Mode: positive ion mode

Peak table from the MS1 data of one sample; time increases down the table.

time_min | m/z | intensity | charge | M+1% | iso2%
9.87 | 154.983 | 2.0e1 | - | - | -
9.89 | 130.963 | 5.8e1 | - | - | -
9.89 | 111.978 | 2.6e1 | - | - | -
9.92 | 111.518 | 2.1e1 | - | - | -
9.94 | 141.958 | 6.0e1 | - | - | -
9.95 | 169.975 | 2.2e1 | - | - | -
9.96 | 184.980 | 3.4e1 | - | - | -
9.98 | 415.201 | 5.9e1 | - | - | -
10.00 | 446.235 | 4.4e1 | - | - | -
10.00 | 111.979 | 1.8e1 | - | - | -
10.04 | 141.954 | 4.9e1 | - | - | -
10.05 | 143.953 | 2.7e1 | - | - | -
10.11 | 446.245 | 3.2e1 | - | - | -
10.11 | 115.964 | 2.4e1 | 1 | 12 | -
10.13 | 128.951 | 4.4e1 | - | - | -
10.14 | 135.111 | 1.8e1 | - | - | -
10.16 | 186.954 | 5.7e1 | - | - | -
10.16 | 191.173 | 2.8e1 | - | - | -
10.18 | 128.947 | 5.1e1 | - | - | -
10.18 | 110.013 | 2.9e1 | - | - | -
10.20 | 184.984 | 2.2e1 | - | - | -
10.21 | 113.963 | 6.0e1 | - | - | -
10.21 | 130.961 | 3.6e1 | - | - | -
10.21 | 143.950 | 1.8e1 | - | - | -
10.22 | 695.382 | 5.3e1 | 1 | 21 | -
10.23 | 191.176 | 2.6e1 | - | - | -
10.24 | 367.138 | 6.4e1 | - | - | -
10.24 | 141.956 | 4.9e1 | - | - | -
10.24 | 135.112 | 2.8e1 | - | - | -
10.25 | 659.342 | 8.7e1 | - | - | -
10.25 | 128.949 | 4.7e1 | - | - | -
10.25 | 732.280 | 2.0e1 | - | - | -
10.25 | 571.209 | 1.8e1 | - | - | -
10.26 | 677.352 | 3.6e1 | - | - | -
10.26 | 143.956 | 2.2e1 | - | - | -
10.27 | 346.290 | 6.6e1 | - | - | -
10.27 | 338.226 | 3.9e1 | - | - | -
10.27 | 261.214 | 5.3e1 | - | - | -
10.29 | 368.139 | 3.7e1 | - | - | -
10.29 | 376.293 | 2.5e1 | - | - | -
10.30 | 191.172 | 2.3e1 | - | - | -
10.31 | 695.380 | 4.4e1 | - | - | -
10.31 | 191.177 | 2.7e1 | - | - | -
10.31 | 367.639 | 2.7e1 | - | - | -
10.32 | 425.272 | 3.0e1 | - | - | -
10.32 | 182.974 | 2.0e1 | - | - | -
10.32 | 569.213 | 2.0e1 | - | - | -
10.32 | 731.265 | 6.0e1 | - | - | -
10.32 | 186.952 | 4.9e1 | - | - | -
10.32 | 135.114 | 2.6e1 | - | - | -
10.33 | 366.140 | 3.7e1 | - | - | -
10.33 | 404.329 | 2.8e1 | - | - | -
10.33 | 1032.500 | 2.6e1 | 1 | 58 | -
10.34 | 391.305 | 2.3e1 | - | - | -
10.35 | 659.349 | 8.7e1 | 1 | 42 | -
10.35 | 390.311 | 7.5e1 | - | - | -
10.35 | 731.279 | 5.7e1 | - | - | -
10.35 | 130.964 | 4.4e1 | - | - | -
10.35 | 151.093 | 2.0e1 | - | - | -
10.36 | 540.287 | 3.5e1 | - | - | -
10.36 | 368.130 | 3.3e1 | - | - | -
10.36 | 341.261 | 2.0e1 | - | - | -
10.37 | 111.522 | 2.3e1 | - | - | -
10.37 | 452.227 | 2.0e1 | - | - | -
10.38 | 110.015 | 4.4e1 | - | - | -
10.38 | 516.303 | 1.7e1 | - | - | -
10.40 | 100.506 | 3.4e1 | - | - | -
10.43 | 492.260 | 3.0e1 | - | - | -
10.43 | 404.317 | 1.9e1 | - | - | -
10.43 | 498.291 | 4.2e1 | - | - | -
10.43 | 154.987 | 2.1e1 | - | - | -
10.45 | 521.266 | 3.2e1 | - | - | -
10.46 | 368.135 | 4.6e1 | 1 | 29 | -
10.46 | 366.135 | 4.2e1 | - | - | -
10.46 | 660.361 | 2.5e1 | - | - | -
10.47 | 367.133 | 6.9e1 | - | - | -
10.47 | 261.216 | 6.6e1 | - | - | -
10.47 | 732.285 | 3.1e1 | - | - | -
10.47 | 169.973 | 1.8e1 | - | - | -
10.48 | 335.252 | 7.0e1 | - | - | -
10.48 | 425.274 | 2.4e1 | - | - | -
10.48 | 112.956 | 1.9e1 | - | - | -
10.49 | 477.266 | 4.7e1 | - | - | -
10.50 | 141.958 | 6.0e1 | - | - | -
10.50 | 695.379 | 5.8e1 | - | - | -
10.52 | 139.983 | 3.2e1 | - | - | -
10.53 | 186.956 | 5.7e1 | - | - | -
10.53 | 336.250 | 2.0e1 | - | - | -
10.53 | 452.227 | 2.0e1 | - | - | -
10.54 | 143.961 | 2.6e1 | - | - | -
10.54 | 111.514 | 1.9e1 | - | - | -
10.54 | 520.316 | 5.6e1 | - | - | -
10.57 | 468.301 | 2.2e1 | - | - | -
10.58 | 595.270 | 3.9e1 | - | - | -
10.58 | 577.265 | 2.0e1 | - | - | -
10.59 | 335.250 | 8.9e1 | - | - | -
10.59 | 695.389 | 3.8e1 | - | - | -
10.59 | 130.961 | 3.1e1 | - | - | -
10.60 | 540.294 | 5.1e1 | - | - | -
10.61 | 113.961 | 6.4e1 | - | - | -
10.61 | 367.131 | 3.6e1 | - | - | -
10.61 | 659.327 | 2.1e1 | - | - | -
10.62 | 492.254 | 5.9e1 | - | - | -
10.63 | 111.979 | 2.4e1 | - | - | -
10.64 | 115.960 | 2.4e1 | - | - | -
10.66 | 275.191 | 3.6e1 | - | - | -
10.66 | 130.965 | 3.1e1 | - | - | -
10.68 | 595.268 | 3.0e1 | - | - | -
10.71 | 113.960 | 6.4e1 | - | - | -
10.71 | 731.256 | 4.9e1 | - | - | -
10.71 | 336.251 | 2.1e1 | - | - | -
10.71 | 695.377 | 3.8e1 | - | - | -
10.72 | 354.262 | 4.7e1 | - | - | -
10.72 | 367.140 | 4.2e1 | - | - | -
10.72 | 184.980 | 2.4e1 | - | - | -
10.72 | 154.981 | 2.1e1 | - | - | -
10.72 | 595.261 | 1.9e1 | - | - | -
10.74 | 275.195 | 3.9e1 | - | - | -
10.76 | 115.964 | 2.7e1 | - | - | -
10.76 | 130.964 | 4.1e1 | - | - | -
10.76 | 143.957 | 2.9e1 | - | - | -
10.77 | 617.243 | 3.3e1 | - | - | -
10.78 | 186.958 | 4.0e1 | - | - | -
10.80 | 540.301 | 3.2e1 | - | - | -
10.80 | 492.262 | 2.9e1 | - | - | -
10.81 | 520.273 | 7.0e1 | - | - | -
10.82 | 186.953 | 4.3e1 | - | - | -
10.84 | 130.961 | 3.4e1 | - | - | -
10.87 | 111.514 | 2.6e1 | - | - | -
10.88 | 348.131 | 2.7e1 | - | - | -
10.90 | 128.949 | 4.2e1 | - | - | -
10.91 | 139.984 | 3.5e1 | - | - | -
10.93 | 111.980 | 2.1e1 | - | - | -
10.93 | 141.958 | 6.3e1 | - | - | -
10.93 | 110.015 | 3.8e1 | - | - | -
10.93 | 184.980 | 3.4e1 | - | - | -
10.93 | 111.517 | 3.2e1 | - | - | -
10.95 | 333.133 | 2.1e1 | - | - | -
10.96 | 331.128 | 1.8e1 | - | - | -
10.98 | 577.252 | 3.3e1 | - | - | -
10.99 | 130.962 | 3.4e1 | - | - | -
11.00 | 115.964 | 2.8e1 | - | - | -
11.00 | 113.012 | 1.9e1 | - | - | -
11.01 | 186.954 | 4.7e1 | - | - | -
11.01 | 130.965 | 3.1e1 | - | - | -
11.01 | 351.145 | 2.0e1 | - | - | -
11.02 | 113.959 | 5.3e1 | - | - | -
11.05 | 351.136 | 2.6e1 | - | - | -
11.09 | 577.260 | 2.5e1 | - | - | -
11.09 | 259.201 | 2.3e1 | - | - | -
11.09 | 351.139 | 2.3e1 | - | - | -
11.10 | 113.962 | 4.8e1 | - | - | -
11.10 | 469.222 | 4.4e1 | - | - | -
11.13 | 334.241 | 8.6e1 | - | - | -
11.15 | 561.153 | 2.7e1 | - | - | -
11.16 | 337.268 | 5.9e1 | - | - | -
11.16 | 143.957 | 2.9e1 | - | - | -
11.16 | 140.989 | 1.8e1 | - | - | -
11.17 | 559.170 | 2.9e1 | - | - | -
11.17 | 701.352 | 2.0e1 | - | - | -
11.18 | 487.232 | 7.6e1 | - | - | -
11.18 | 577.254 | 2.7e1 | - | - | -
11.18 | 543.310 | 2.6e1 | - | - | -
11.19 | 128.949 | 3.6e1 | - | - | -
11.20 | 542.314 | 7.2e1 | - | - | -
11.20 | 412.201 | 2.6e1 | - | - | -
11.20 | 240.092 | 2.4e1 | - | - | -
11.20 | 141.958 | 4.5e1 | - | - | -
11.22 | 240.100 | 2.7e1 | - | - | -
11.23 | 452.231 | 5.0e1 | - | - | -
11.23 | 288.624 | 3.2e1 | - | - | -
11.24 | 480.281 | 3.2e1 | - | - | -
11.24 | 115.964 | 2.6e1 | - | - | -
11.24 | 287.624 | 2.1e1 | - | - | -
11.25 | 113.964 | 4.0e1 | - | - | -
11.26 | 452.225 | 4.9e1 | 1 | 27 | -
11.26 | 561.165 | 3.2e1 | - | - | -
11.26 | 632.182 | 2.5e1 | - | - | -
11.26 | 635.179 | 4.5e1 | - | - | -
11.26 | 488.229 | 2.4e1 | - | - | -
11.27 | 532.335 | 4.4e1 | - | - | -
11.27 | 506.246 | 3.5e1 | - | - | -
11.28 | 335.250 | 4.3e1 | - | - | -
11.28 | 241.883 | 2.0e1 | - | - | -
11.28 | 634.199 | 1.8e1 | - | - | -
11.28 | 140.989 | 1.8e1 | - | - | -
11.29 | 334.235 | 8.4e1 | - | - | -
11.29 | 580.267 | 4.9e1 | - | - | -
11.29 | 141.954 | 4.4e1 | - | - | -
11.29 | 261.217 | 4.2e1 | - | - | -
11.29 | 354.264 | 4.0e1 | - | - | -
11.29 | 539.268 | 1.8e1 | - | - | -
11.31 | 637.179 | 2.6e1 | - | - | -
11.31 | 561.248 | 3.4e1 | - | - | -
11.31 | 482.301 | 3.2e1 | - | - | -
11.32 | 497.301 | 5.7e1 | - | - | -
11.32 | 528.230 | 3.2e1 | - | - | -
11.33 | 182.965 | 2.0e1 | - | - | -
11.34 | 337.264 | 6.0e1 | - | - | -
11.34 | 139.984 | 4.6e1 | - | - | -
